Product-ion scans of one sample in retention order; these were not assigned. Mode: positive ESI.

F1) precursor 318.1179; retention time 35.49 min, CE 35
{"data": {"155.9674": 100, "261.1619": 37, "138.9006": 23, "300.9034": 14, "300.1995": 9, "137.9626": 4, "109.9709": 2}}

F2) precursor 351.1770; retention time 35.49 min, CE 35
{"data": {"266.0259": 100, "248.1294": 22, "333.1472": 7, "292.0912": 2, "214.1410": 2}}

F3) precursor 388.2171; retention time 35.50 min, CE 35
{"data": {"371.1045": 100, "335.2191": 2}}

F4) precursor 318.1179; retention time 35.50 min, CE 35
{"data": {"261.1066": 100, "155.9913": 5, "277.1501": 4, "301.1453": 4, "284.0986": 3}}

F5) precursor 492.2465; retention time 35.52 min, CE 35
{"data": {"456.9975": 100, "438.9732": 96, "295.1898": 81, "277.1157": 60, "474.1631": 38, "456.3263": 31, "345.2374": 28, "363.1986": 21, "346.2106": 17, "358.2125": 12, "448.2993": 8, "446.9089": 8, "328.1773": 7, "482.9246": 7, "484.0907": 6, "327.3055": 6, "403.2133": 6, "330.1552": 5, "226.1412": 5, "314.0736": 4, "430.2417": 4, "189.0060": 4, "267.0023": 4, "460.2837": 3, "455.0386": 3, "464.0080": 3, "452.8700": 3, "331.0481": 3}}

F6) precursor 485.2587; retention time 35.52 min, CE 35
{"data": {"467.3079": 100, "309.0941": 31, "330.1930": 16, "362.1250": 11, "441.9158": 10, "475.9114": 9, "352.9778": 8, "441.1372": 8, "421.0597": 7, "426.6640": 6, "323.0482": 6, "372.1429": 6, "315.1610": 5, "387.1416": 5, "191.0723": 5, "420.1718": 4, "401.3825": 4, "291.3205": 3, "382.0294": 3, "432.1677": 3, "236.1519": 3, "439.2970": 3, "399.4060": 3, "214.1339": 3, "349.2476": 3, "201.1282": 2, "231.9538": 2, "423.3888": 2}}

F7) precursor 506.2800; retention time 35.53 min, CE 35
{"data": {"328.2754": 100, "327.2878": 60, "254.2386": 3, "253.0943": 3, "489.1451": 3, "345.1569": 3}}

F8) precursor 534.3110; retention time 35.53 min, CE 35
{"data": {"327.1607": 100, "253.1479": 9, "355.1686": 2}}

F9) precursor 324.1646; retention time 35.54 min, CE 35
{"data": {"268.1198": 100, "212.1182": 4}}

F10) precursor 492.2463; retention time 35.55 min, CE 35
{"data": {"456.9541": 100, "439.0395": 93, "295.1632": 64, "277.1219": 45, "438.1980": 23, "456.1153": 23, "345.2184": 19, "474.2295": 18, "363.2822": 9, "346.2446": 4, "330.2601": 4, "189.1891": 3, "426.4935": 3, "243.8366": 2, "475.2289": 2, "448.4967": 2, "213.8403": 2, "263.3182": 2, "274.2419": 2}}

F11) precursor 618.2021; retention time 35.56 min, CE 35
{"data": {"600.3346": 100, "471.3024": 29, "438.1778": 27, "439.1470": 26, "589.6288": 24, "495.4674": 23, "590.5478": 23, "577.7366": 18, "583.6492": 17, "582.1624": 15, "531.4841": 15, "601.7029": 14, "445.2549": 14, "548.5737": 14, "609.3569": 13, "370.0564": 12, "552.1603": 12, "419.3456": 11, "469.8607": 11, "188.1418": 10, "527.4808": 10, "407.2199": 9, "484.3796": 9, "574.5947": 8, "418.7142": 8, "234.0929": 8, "499.2740": 8, "414.9570": 8}}

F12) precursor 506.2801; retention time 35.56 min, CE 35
{"data": {"328.1580": 100, "327.3004": 88, "254.1586": 4, "489.3694": 3, "253.2198": 3}}

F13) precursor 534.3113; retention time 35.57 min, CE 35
{"data": {"327.1307": 100, "253.1525": 10}}

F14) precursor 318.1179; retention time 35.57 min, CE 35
{"data": {"261.1530": 100, "277.1413": 7, "301.2078": 6, "284.1319": 4, "156.0650": 4, "157.0802": 3}}

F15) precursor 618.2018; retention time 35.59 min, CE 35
{"data": {"600.3217": 100, "568.5676": 89, "494.9581": 56, "599.2578": 41, "456.0709": 37, "480.0007": 33, "552.5974": 30, "450.3713": 29, "601.1161": 27, "471.1631": 27, "485.3369": 26, "593.4717": 26, "442.1055": 23, "411.8047": 23, "277.1728": 23, "407.2903": 21, "449.0336": 20, "522.4012": 20, "213.1926": 18, "419.2986": 18, "408.2231": 17, "488.4337": 15, "375.3585": 15, "392.1627": 15, "551.4232": 15, "285.3064": 15, "438.0635": 14, "504.9061": 14}}

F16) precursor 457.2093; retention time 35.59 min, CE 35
{"data": {"413.1625": 100, "339.2458": 80, "289.1227": 75, "438.8551": 66, "295.0693": 53, "448.3681": 36, "277.0963": 29, "288.2849": 26, "447.6697": 23, "271.2503": 20, "354.3431": 19, "411.3281": 19, "280.7286": 17, "325.2949": 17, "203.0274": 17, "318.9931": 16, "181.0792": 16, "432.0594": 12, "364.3389": 12, "161.0209": 11, "401.1622": 10, "427.1388": 10, "239.2778": 9, "421.1854": 8}}

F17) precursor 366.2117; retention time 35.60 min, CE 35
{"data": {"348.3564": 100, "204.0812": 66, "330.1656": 23, "312.3564": 10, "169.0963": 7, "320.3161": 6, "133.1599": 6, "331.0966": 6, "313.2825": 6, "219.1696": 5, "349.1474": 5, "186.0764": 5, "322.8250": 5, "324.2321": 4, "294.7120": 4, "239.1575": 4, "306.1473": 4, "338.3177": 3, "297.3100": 3, "321.2025": 2, "281.1683": 2, "233.8950": 2}}

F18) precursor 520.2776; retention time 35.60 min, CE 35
{"data": {"277.0258": 100, "295.0607": 52, "438.9971": 30, "189.1277": 29, "456.7994": 10, "438.2978": 6, "322.0546": 3, "327.0810": 2}}

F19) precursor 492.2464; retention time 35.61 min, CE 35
{"data": {"457.8898": 100, "439.9667": 97, "296.1428": 45, "457.2098": 37, "278.0016": 36, "295.0763": 20, "276.9948": 18, "439.0931": 15, "474.9738": 8, "438.2504": 4, "473.8801": 4, "456.0036": 3}}

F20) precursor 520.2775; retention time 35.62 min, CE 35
{"data": {"276.9714": 100, "295.0588": 67, "189.0087": 35, "438.8943": 31, "456.8243": 10, "438.2625": 7, "403.0941": 2}}

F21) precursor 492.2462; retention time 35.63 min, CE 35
{"data": {"457.8061": 100, "440.0669": 74, "296.1760": 37, "278.0760": 30, "456.7606": 28, "439.3009": 24, "295.0559": 17, "276.9944": 15, "475.2552": 7, "474.4373": 4, "438.4572": 3}}

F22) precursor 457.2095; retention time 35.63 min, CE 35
{"data": {"439.1553": 100, "277.1153": 73, "294.9910": 40, "438.5368": 29, "411.3958": 28, "289.1126": 27, "448.4409": 23, "392.8977": 22, "421.3786": 20, "332.9058": 19, "325.0068": 17, "339.1752": 16, "342.4233": 13, "330.3133": 12, "419.7458": 10, "287.2030": 8, "297.3380": 7, "430.2786": 7, "425.8854": 7, "337.3139": 7, "437.4638": 6, "209.0602": 5, "216.8011": 5, "321.0201": 5, "351.0541": 5, "315.2372": 4, "374.2328": 4, "163.1645": 4}}

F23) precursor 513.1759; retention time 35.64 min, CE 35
{"data": {"495.2794": 100, "350.2408": 30, "349.2320": 13, "351.1893": 9, "477.2974": 5, "496.2947": 2}}

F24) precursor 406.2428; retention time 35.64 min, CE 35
{"data": {"244.1383": 100, "299.1474": 83, "389.3261": 35, "388.0917": 31, "245.1328": 28, "211.2549": 27, "171.1504": 22, "397.2935": 22, "228.1725": 19, "392.2553": 19, "301.1964": 19, "232.2838": 18, "272.1903": 18, "288.0612": 15, "199.1057": 14, "362.2486": 14, "346.1162": 14, "364.3133": 13, "245.9515": 12, "330.1429": 12, "311.1652": 12, "360.8061": 12, "391.3771": 12, "349.1574": 11, "374.1149": 11, "285.2272": 10, "243.0636": 8, "324.2364": 8}}

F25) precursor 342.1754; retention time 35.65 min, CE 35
{"data": {"297.0796": 100, "162.9583": 7, "279.0364": 4, "180.0630": 3, "178.9803": 2, "323.1632": 2}}

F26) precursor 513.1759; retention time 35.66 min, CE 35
{"data": {"495.1755": 100, "350.2616": 28, "349.2646": 13, "351.3140": 8, "477.1888": 2}}

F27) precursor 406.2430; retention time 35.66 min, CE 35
{"data": {"244.1226": 100, "362.2221": 93, "360.1191": 61, "336.1934": 57, "361.1118": 53, "377.1061": 48, "301.1766": 48, "320.3548": 31, "392.3303": 30, "389.1518": 29, "388.1177": 28, "245.2427": 27, "365.2580": 15}}

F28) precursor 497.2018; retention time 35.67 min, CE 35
{"data": {"479.2338": 100, "461.2388": 19, "335.1738": 13, "317.2242": 8, "480.3425": 5, "191.1436": 2}}

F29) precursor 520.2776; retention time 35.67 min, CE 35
{"data": {"278.0525": 100, "277.0713": 68, "296.1561": 50, "439.9324": 46, "295.0856": 40, "189.0613": 27, "190.1495": 19, "438.9048": 16, "457.8622": 11, "456.7972": 5, "421.9439": 3, "503.0742": 2}}

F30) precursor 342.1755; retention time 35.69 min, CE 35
{"data": {"297.0641": 100, "324.3300": 14, "180.0967": 7, "179.0654": 4, "162.8627": 4}}

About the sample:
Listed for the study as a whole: Petroselinum crispum, blank sample
Mass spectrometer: LTQ-FT (Thermo Fisher Scientific)
Sample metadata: tissue: shoot; organism: Petroselinum crispum; cultivar: Paramount
Project: LC-MS analysis of parsley
